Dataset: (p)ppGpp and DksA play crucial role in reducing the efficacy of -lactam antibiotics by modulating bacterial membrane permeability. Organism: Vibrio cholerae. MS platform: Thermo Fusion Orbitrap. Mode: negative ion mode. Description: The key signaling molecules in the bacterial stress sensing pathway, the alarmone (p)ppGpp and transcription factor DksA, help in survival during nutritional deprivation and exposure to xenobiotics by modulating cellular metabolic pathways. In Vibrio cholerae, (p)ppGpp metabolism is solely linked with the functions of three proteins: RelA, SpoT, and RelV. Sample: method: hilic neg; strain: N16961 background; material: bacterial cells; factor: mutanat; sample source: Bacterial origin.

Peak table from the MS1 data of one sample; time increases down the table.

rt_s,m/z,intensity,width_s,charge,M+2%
664,120.0565,5.3e3,43,-,-
667,404.8123,4.7e3,82,-,-
669,99.0198,5.0e3,98,-,-
669,123.0198,4.9e3,73,-,-
671,330.8798,6.3e3,225,-,-
671,144.0664,6.3e3,85,-,-
671,213.1860,5.5e3,107,-,-
671,140.0352,4.9e3,20,-,-
673,135.0310,5.4e3,76,-,-
673,96.9599,5.2e3,207,-,-
676,177.0920,5.7e3,11,-,-
676,164.0209,5.4e3,381,-,-
678,588.7514,5.3e3,119,-,-
678,492.7721,4.8e3,20,-,-
678,164.0352,4.8e3,30,-,-
680,108.9018,5.3e4,76,-,-
680,670.8378,6.0e3,78,-,-
680,141.0920,5.9e3,115,-,-
684,236.8613,9.6e3,218,-,-
685,368.8932,1.5e4,429,-,-
685,136.9414,5.0e3,80,-,-
687,312.9268,5.9e3,303,-,-
687,314.9058,5.8e3,52,-,-
687,412.8829,4.8e3,53,-,-
689,101.0242,5.5e4,220,-,-
689,468.7923,5.7e3,257,-,-
691,98.9667,4.9e4,9,-,-
691,105.0192,2.6e4,271,-,-
691,400.7579,5.0e3,48,-,-
692,232.9791,4.8e3,128,-,-
694,272.8381,6.5e3,27,-,-
694,183.1026,5.4e3,82,-,-
694,490.8313,4.9e3,11,-,-
696,322.7442,4.9e3,30,-,-
698,372.8126,5.2e3,156,-,-
699,272.9135,5.8e3,305,-,-
699,162.9398,5.0e3,151,-,-
699,392.8546,4.7e3,28,-,-
699,326.1879,4.7e3,94,-,-
701,490.9148,8.8e3,236,-,-
